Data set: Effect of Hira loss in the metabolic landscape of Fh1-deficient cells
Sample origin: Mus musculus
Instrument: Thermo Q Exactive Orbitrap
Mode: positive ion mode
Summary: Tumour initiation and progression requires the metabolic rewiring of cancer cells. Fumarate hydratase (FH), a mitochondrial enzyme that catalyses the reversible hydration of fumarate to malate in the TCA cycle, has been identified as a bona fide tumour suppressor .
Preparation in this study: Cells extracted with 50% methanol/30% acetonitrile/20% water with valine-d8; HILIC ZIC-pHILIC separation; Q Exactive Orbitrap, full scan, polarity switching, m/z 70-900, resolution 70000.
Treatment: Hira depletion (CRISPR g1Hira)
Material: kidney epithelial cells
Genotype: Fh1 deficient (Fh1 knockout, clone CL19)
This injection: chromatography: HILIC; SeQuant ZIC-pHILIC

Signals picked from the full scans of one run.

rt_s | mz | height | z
472 | 400.243 | 2.7e6 | -
473 | 306.129 | 5.4e6 | 1
476 | 125.071 | 3.3e6 | -
477 | 101.071 | 1.8e7 | -
477 | 175.108 | 9.4e6 | 1
477 | 83.060 | 7.9e6 | -
477 | 95.060 | 5.3e6 | -
477 | 143.081 | 5.3e6 | -
477 | 198.089 | 4.7e6 | -
477 | 90.091 | 2.8e6 | -
477 | 166.053 | 2.6e6 | 1
486 | 104.070 | 1.2e7 | -
486 | 95.060 | 4.4e6 | -
490 | 315.158 | 5.4e6 | -
491 | 112.087 | 9.8e6 | -
491 | 95.060 | 5.7e6 | -
491 | 90.055 | 3.2e6 | -
499 | 382.200 | 3.1e6 | 1
501 | 423.182 | 8.3e6 | 1
502 | 95.060 | 5.4e6 | -
504 | 186.123 | 4.1e6 | -
505 | 171.113 | 2.8e7 | 1
505 | 124.087 | 5.8e6 | 1
506 | 104.070 | 1.7e7 | -
506 | 83.060 | 6.7e6 | -
506 | 120.065 | 3.6e6 | -
506 | 129.066 | 2.5e6 | 1
509 | 445.164 | 1.1e7 | -
510 | 124.087 | 5.2e6 | -
510 | 212.087 | 3.8e6 | -
510 | 275.134 | 2.6e6 | -
513 | 212.103 | 2.8e6 | -
514 | 234.077 | 5.9e7 | 1
514 | 250.051 | 5.5e6 | -
515 | 112.087 | 9.6e6 | 1
516 | 74.060 | 1.3e7 | -
520 | 102.055 | 2.4e7 | 1
521 | 212.095 | 5.3e8 | 1
521 | 120.065 | 2.5e8 | 1
521 | 74.060 | 1.5e7 | 1
521 | 101.071 | 1.3e7 | -
521 | 331.152 | 3.3e6 | 1
522 | 194.084 | 1.2e7 | 1
522 | 112.087 | 8.8e6 | -
522 | 213.094 | 2.5e6 | -
523 | 212.105 | 3.4e6 | -
524 | 104.070 | 9.3e6 | -
524 | 83.060 | 7.7e6 | -
527 | 280.091 | 2.6e7 | 1
528 | 491.179 | 5.3e6 | 1
530 | 132.065 | 5.7e6 | -
530 | 132.077 | 3.5e6 | -
531 | 104.070 | 1.1e7 | -
535 | 446.158 | 7.0e6 | -
535 | 102.055 | 4.3e6 | -
535 | 343.153 | 2.5e6 | -
537 | 132.066 | 3.3e7 | 1
539 | 90.055 | 3.2e7 | -
539 | 251.036 | 1.2e7 | -
540 | 126.022 | 1.6e8 | 1
540 | 167.048 | 9.4e6 | 1
540 | 83.060 | 6.6e6 | -
540 | 143.048 | 2.8e6 | -
543 | 215.069 | 3.0e6 | -
544 | 91.058 | 3.2e6 | -
545 | 101.071 | 1.0e7 | -
546 | 132.077 | 1.1e9 | 1
546 | 343.164 | 1.8e7 | 1
546 | 133.074 | 1.2e7 | 1
546 | 263.146 | 3.8e6 | -
547 | 90.055 | 8.8e7 | -
547 | 389.179 | 3.0e7 | 1
547 | 114.066 | 3.7e6 | -
548 | 124.999 | 3.7e6 | -
550 | 258.099 | 8.8e6 | -
551 | 283.110 | 4.5e6 | -
552 | 129.066 | 1.0e7 | -
553 | 258.110 | 2.2e9 | 1
553 | 515.213 | 4.7e7 | 1
553 | 262.102 | 2.7e7 | 2
553 | 284.106 | 1.9e7 | 1
553 | 261.604 | 7.1e6 | -
553 | 104.107 | 6.1e6 | -
553 | 523.198 | 2.9e6 | 1
554 | 362.083 | 2.8e7 | 1
554 | 133.080 | 1.5e7 | -
554 | 361.087 | 7.1e6 | -
554 | 124.999 | 5.2e6 | -
554 | 184.073 | 4.2e6 | -
557 | 90.055 | 1.8e7 | -
557 | 83.060 | 7.0e6 | 1
557 | 537.194 | 6.9e6 | 1
557 | 258.092 | 5.0e6 | -
558 | 469.197 | 1.7e7 | 1
558 | 280.092 | 1.2e7 | 1
558 | 336.087 | 3.8e6 | -
558 | 110.027 | 2.7e6 | -
559 | 129.066 | 2.2e7 | 1
559 | 124.087 | 5.2e6 | -
559 | 491.179 | 4.3e6 | 1
559 | 90.091 | 3.3e6 | -
559 | 79.021 | 2.9e6 | -
563 | 129.066 | 1.0e7 | -
565 | 110.027 | 2.2e7 | 1
566 | 321.114 | 3.7e6 | 1
566 | 212.084 | 3.4e6 | -
567 | 367.164 | 1.0e7 | 1
569 | 104.070 | 1.0e7 | -
572 | 156.077 | 1.0e8 | 1
572 | 120.065 | 5.4e6 | -
573 | 110.071 | 6.6e6 | -
573 | 124.087 | 5.1e6 | 1
573 | 143.081 | 4.1e6 | -
573 | 315.158 | 4.1e6 | -
579 | 112.087 | 8.6e6 | -
582 | 358.164 | 4.7e7 | 1
583 | 147.070 | 9.3e6 | -
584 | 130.045 | 5.7e6 | -
586 | 147.076 | 1.5e9 | 1
586 | 171.076 | 4.6e7 | 1
586 | 131.053 | 4.3e7 | 1
586 | 84.044 | 4.2e7 | 1
586 | 101.071 | 3.1e7 | -
586 | 102.055 | 4.0e6 | -
587 | 130.050 | 7.9e8 | 1
587 | 148.080 | 8.4e7 | 1
587 | 169.058 | 9.7e6 | -
589 | 130.046 | 4.1e6 | -
589 | 79.021 | 2.6e6 | -
592 | 90.055 | 5.4e7 | -
594 | 133.061 | 4.3e6 | -
594 | 87.044 | 2.5e6 | -
596 | 90.055 | 6.4e7 | 1
596 | 104.070 | 2.9e7 | 1
596 | 170.057 | 8.0e6 | 1
596 | 112.087 | 7.9e6 | -
596 | 86.060 | 3.5e6 | -
597 | 301.142 | 8.6e6 | 1
598 | 315.158 | 5.3e6 | -
601 | 112.087 | 1.0e7 | -
601 | 95.060 | 5.7e6 | 1
601 | 143.081 | 3.9e6 | 1
601 | 144.982 | 3.5e6 | -
601 | 125.071 | 2.7e6 | -
602 | 118.086 | 3.7e6 | 1
606 | 656.251 | 3.4e6 | 1
607 | 76.039 | 1.6e7 | 1
607 | 445.164 | 1.0e7 | 1
607 | 367.164 | 7.0e6 | 1
609 | 110.071 | 5.1e6 | 1
609 | 213.094 | 2.4e6 | -
611 | 423.182 | 3.7e7 | 1
611 | 76.039 | 1.8e7 | 1
611 | 250.051 | 3.9e6 | 1
611 | 270.148 | 2.9e6 | -
612 | 212.095 | 7.0e8 | 1
612 | 106.050 | 4.6e7 | 1
612 | 234.077 | 1.7e7 | 1
612 | 194.084 | 9.7e6 | -
612 | 132.077 | 7.1e6 | 1
616 | 212.103 | 3.4e6 | -
618 | 361.182 | 2.4e6 | 1
619 | 559.157 | 3.7e6 | 1
621 | 348.069 | 3.3e6 | -
621 | 227.113 | 2.8e6 | 1
623 | 104.070 | 1.1e7 | -
624 | 308.090 | 1.8e8 | -
624 | 519.178 | 2.3e7 | 1
624 | 216.063 | 2.2e7 | 1
624 | 427.150 | 5.8e6 | 1
627 | 309.094 | 1.8e7 | -
627 | 664.115 | 1.1e7 | 1
627 | 310.086 | 6.8e6 | 1
627 | 124.087 | 4.4e6 | -
628 | 212.084 | 4.5e6 | -
628 | 106.050 | 3.5e6 | -
629 | 148.060 | 1.7e8 | 1
629 | 149.064 | 9.1e6 | 1
629 | 359.147 | 5.8e6 | -
629 | 84.044 | 4.6e6 | 1
629 | 102.055 | 3.6e6 | 1
632 | 330.072 | 3.3e6 | 1
633 | 212.085 | 3.7e6 | -
633 | 123.055 | 3.5e6 | -
635 | 176.103 | 1.8e7 | 1
635 | 159.076 | 8.3e6 | 1
635 | 332.561 | 6.0e6 | 1
636 | 233.076 | 2.6e6 | -
638 | 212.086 | 3.2e6 | -
641 | 112.087 | 1.0e7 | -
642 | 104.070 | 1.5e7 | -
642 | 83.060 | 7.7e6 | -
642 | 88.076 | 2.5e6 | -
648 | 124.087 | 4.9e6 | -
649 | 491.156 | 2.5e6 | -
650 | 112.087 | 7.2e6 | -
651 | 101.071 | 1.2e7 | -
653 | 396.164 | 6.4e6 | -
654 | 184.059 | 2.9e6 | -
655 | 104.107 | 7.1e6 | -
